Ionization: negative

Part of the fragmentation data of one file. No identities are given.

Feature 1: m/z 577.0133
59.0067	4;
78.9608	4;
154.9685	9;
183.9960	4;
244.9205	9;
270.9788	4;
272.9594	9;
311.0938	4;
339.0053	4;
384.9807	35;
402.9918	18;
515.0331	4;
577.0195	100

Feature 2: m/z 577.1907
59.0120	67;
148.9619	33;
176.9377	67;
272.9521	33;
311.0859	33;
323.0268	33;
384.9692	67;
402.9913	100;
403.0082	67

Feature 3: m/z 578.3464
271.0546	23;
271.0638	12;
279.2416	46;
459.1191	35;
459.1401	23;
504.3109	100

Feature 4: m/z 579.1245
59.0089	5;
135.0266	25;
171.0054	100;
297.0446	10;
357.0004	5

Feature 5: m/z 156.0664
41.9955	6;
59.0109	100;
60.0142	30;
66.0303	8;
77.9677	4

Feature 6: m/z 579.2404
59.0110	8;
173.1030	5;
227.1111	11;
271.1031	66;
289.1157	100;
297.0514	5;
311.0860	11

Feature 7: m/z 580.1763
59.0133	9;
160.0414	17;
204.0261	100;
358.0008	4;
432.0283	4;
453.0320	4

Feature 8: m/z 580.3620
59.0109	17;
135.9163	17;
150.9945	17;
234.0540	17;
271.0522	35;
272.0603	70;
279.2275	17;
281.2426	52;
310.1165	17;
459.1100	17;
460.1176	52;
506.3166	100;
580.3666	17

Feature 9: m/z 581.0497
44.9958	60;
59.0087	40;
74.9851	20;
91.0141	40;
110.9684	20;
126.8998	40;
165.0419	80;
207.0102	20;
223.0234	80;
223.0401	40;
225.0099	60;
225.0204	20;
239.0578	100;
297.0511	40;
299.0251	60;
313.0759	40;
359.0010	100

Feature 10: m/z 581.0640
59.0109	25;
61.9855	8;
146.9601	8;
299.0546	8;
339.1911	8;
482.8242	8;
526.8134	8;
563.0511	100;
581.0705	32

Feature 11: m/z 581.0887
59.0131	20;
78.9520	20;
96.9642	39;
154.9736	20;
160.0019	20;
166.9672	9;
168.9874	9;
183.9939	20;
196.0176	9;
205.9802	28;
209.0522	28;
225.0480	57;
243.0574	39;
253.0469	89;
259.0386	39;
271.0523	100;
271.0939	20;
272.0511	39;
273.1097	28;
275.0305	20;
277.0445	39;
287.0249	20;
289.1180	20;
290.0563	28;
290.0731	28;
299.0205	9;
303.0223	28;
304.0514	9;
305.0430	39;
305.0651	9;
306.0779	9;
309.0256	28;
337.0136	20;
389.0374	20;
466.8655	20;
526.8356	28

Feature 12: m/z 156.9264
59.0110	100;
61.0173	5;
76.9663	8;
78.9583	13;
138.9261	15

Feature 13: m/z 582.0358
78.9533	14;
138.9824	14;
158.9230	28;
183.9997	14;
254.9857	14;
254.9991	28;
256.9880	28;
258.0011	28;
305.0186	14;
323.0345	42;
324.0338	14;
325.0347	28;
326.0270	14;
384.9776	28;
403.0027	100;
403.9835	28;
405.0078	42;
405.0303	28;
406.0022	55;
527.8443	14;
579.0227	42;
582.0313	69

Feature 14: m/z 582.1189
128.0325	8;
143.0424	16;
160.0055	32;
225.0480	27;
243.0597	36;
254.0746	14;
259.0388	26;
272.0836	55;
275.0260	5;
277.0493	71;
288.0742	7;
304.0564	29;
306.0756	100;
309.0232	7;
338.0499	27;
564.1035	14;
582.1193	30

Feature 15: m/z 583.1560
130.0501	9;
258.9213	5;
283.0857	14;
299.0594	31;
393.9344	5;
411.9548	18;
414.1304	14;
429.9709	5;
430.1164	100;
433.9307	5

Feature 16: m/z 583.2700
125.0322	12;
165.0545	6;
258.9120	6;
283.2649	6;
302.0655	6;
311.1649	6;
324.1547	6;
325.1886	100;
438.9804	6

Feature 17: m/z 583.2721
59.0099	6;
125.0354	6;
165.0474	6;
325.1811	100

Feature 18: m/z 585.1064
59.0098	10;
96.9586	10;
96.9682	54;
100.9809	10;
154.0073	10;
168.9799	10;
168.9945	22;
170.9994	22;
174.9444	22;
176.0391	10;
201.0603	10;
276.0643	22;
293.0650	10;
294.0626	32;
294.0770	22;
326.0392	90;
328.0614	59;
328.0715	44;
346.0490	10;
356.9199	10;
360.0225	32;
416.8123	10;
434.8746	22;
458.8391	10;
475.7834	10;
488.9778	10;
530.8391	10;
548.8127	10;
548.8390	10;
567.0823	10;
585.1078	100

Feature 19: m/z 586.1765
128.0293	6;
175.0152	9;
251.0912	9;
281.1064	22;
286.0489	9;
304.0588	100

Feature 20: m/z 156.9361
59.0098	100;
61.0162	11;
76.9675	6;
78.9557	13;
138.9261	13

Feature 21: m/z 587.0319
78.9532	14;
323.0240	28;
323.0341	14;
350.9995	14;
360.9763	14;
424.9725	28;
427.0314	14;
466.9986	28;
587.0338	100

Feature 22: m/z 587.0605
88.0421	12;
114.9981	6;
132.0258	100;
157.0206	6;
158.0049	6;
175.0358	31;
324.9972	6;
330.0500	6;
330.0653	6;
368.0110	18;
368.0299	6;
373.0694	6;
393.9879	18;
410.9907	6;
411.0106	18;
411.0362	6

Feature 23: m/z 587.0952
89.0307	14;
132.0383	28;
175.0409	69;
313.0486	42;
330.0721	42;
346.9501	14;
363.9732	14;
373.0847	100

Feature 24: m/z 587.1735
195.0484	100

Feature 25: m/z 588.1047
61.9844	7;
96.9656	14;
141.0125	7;
167.0251	7;
236.0457	7;
276.0528	7;
282.9463	7;
294.0651	21;
300.9668	7;
315.0004	7;
326.0343	40;
328.0565	28;
347.0312	14;
351.0022	14;
360.0253	28;
360.0360	7;
360.0546	7;
431.9278	7;
455.1054	7;
492.0511	7;
551.8113	7;
551.8641	7;
552.0684	7;
570.0801	7;
588.1052	100

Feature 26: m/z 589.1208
88.0354	15;
130.0502	62;
283.0882	100;
305.0088	8;
354.0846	58;
355.0621	38;
377.0413	8;
398.0777	41;
398.1001	8;
430.1106	8

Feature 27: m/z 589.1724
88.0367	8;
130.0469	100;
283.0905	91;
305.0602	4;
311.0786	4;
326.9928	4;
354.0872	12;
355.0673	29;
398.0776	16

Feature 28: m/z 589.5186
129.0218	40;
255.2254	20;
283.2629	100;
283.2747	40;
571.8441	20;
589.5221	100

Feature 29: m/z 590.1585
153.0376	100;
196.0413	46;
293.1760	6;
553.8509	6

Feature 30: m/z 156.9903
59.0110	100

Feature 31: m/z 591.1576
59.0100	3;
96.9645	3;
278.8837	4;
282.9707	3;
292.8835	3;
300.9726	3;
313.0248	3;
323.0225	3;
338.9928	3;
356.1078	3;
362.9259	6;
362.9473	4;
398.9523	4;
412.8304	3;
435.1922	3;
453.2111	3;
467.1516	4;
493.1331	3;
495.0479	3;
503.0747	4;
511.1311	3;
518.8009	4;
525.9388	3;
529.1580	4;
529.1742	3;
536.7566	3;
547.0772	3;
547.1363	3;
555.1500	11;
573.1543	46;
573.2249	3;
591.1628	100

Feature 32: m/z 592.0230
78.9570	6;
96.9656	6;
158.9194	6;
176.9339	12;
252.9665	6;
306.9670	6;
311.0957	12;
350.9497	100;
530.0316	6;
574.0029	9;
574.0432	6;
574.9916	28;
592.0280	9

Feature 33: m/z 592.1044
96.9643	15;
154.9720	15;
158.9267	15;
183.9998	15;
210.9982	15;
228.0956	15;
258.0351	23;
262.0827	23;
304.0591	23;
306.0783	46;
306.0881	31;
312.1215	15;
313.9883	15;
326.0830	15;
344.0899	15;
350.9554	46;
363.1340	23;
369.1070	15;
385.0880	8;
387.8986	8;
395.0968	15;
395.1079	15;
403.0086	8;
403.1044	38;
408.1227	8;
429.0931	23;
438.1674	38;
452.1300	38;
470.1367	95;
470.1701	15;
486.1071	23;
504.1257	100;
548.1075	15;
574.0172	15;
574.0911	15;
574.9924	23

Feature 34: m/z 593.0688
59.0141	33;
132.0287	17;
331.0137	65;
356.9866	17;
374.0179	100;
374.0423	17;
417.0249	33;
417.2054	17;
455.1118	33

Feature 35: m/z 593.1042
59.0099	25;
132.0402	75;
136.9916	25;
175.0487	75;
313.0444	25;
326.9857	25;
352.9639	25;
373.0721	50;
413.0125	100

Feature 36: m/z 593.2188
59.0132	7;
96.9575	9;
126.9001	11;
297.1486	11;
311.1607	5;
465.3065	100;
466.3057	5;
497.2915	13

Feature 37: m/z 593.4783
59.0065	13;
61.9853	13;
533.1490	13;
575.4785	26;
593.4855	100

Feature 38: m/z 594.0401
78.9570	12;
96.9670	12;
158.9230	6;
176.9303	100;
254.9789	18;
254.9924	25;
320.0282	12;
329.0333	6;
338.0241	6;
338.0370	6;
352.9714	55;
399.9975	12;
400.0115	6;
418.0025	6;
449.8473	6;
455.2046	6;
456.1899	6;
462.1033	6;
550.1191	6;
576.0151	12;
577.0190	36;
577.0594	6

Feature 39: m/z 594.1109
198.9948	33;
254.0365	33;
272.0441	67;
314.9607	33;
321.0478	100;
455.0787	33;
456.1118	67;
534.1516	33

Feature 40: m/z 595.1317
91.0182	7;
96.9518	7;
96.9656	7;
153.9866	14;
168.9893	7;
239.0538	14;
311.0860	14;
397.1432	7;
422.1143	7;
440.1369	100
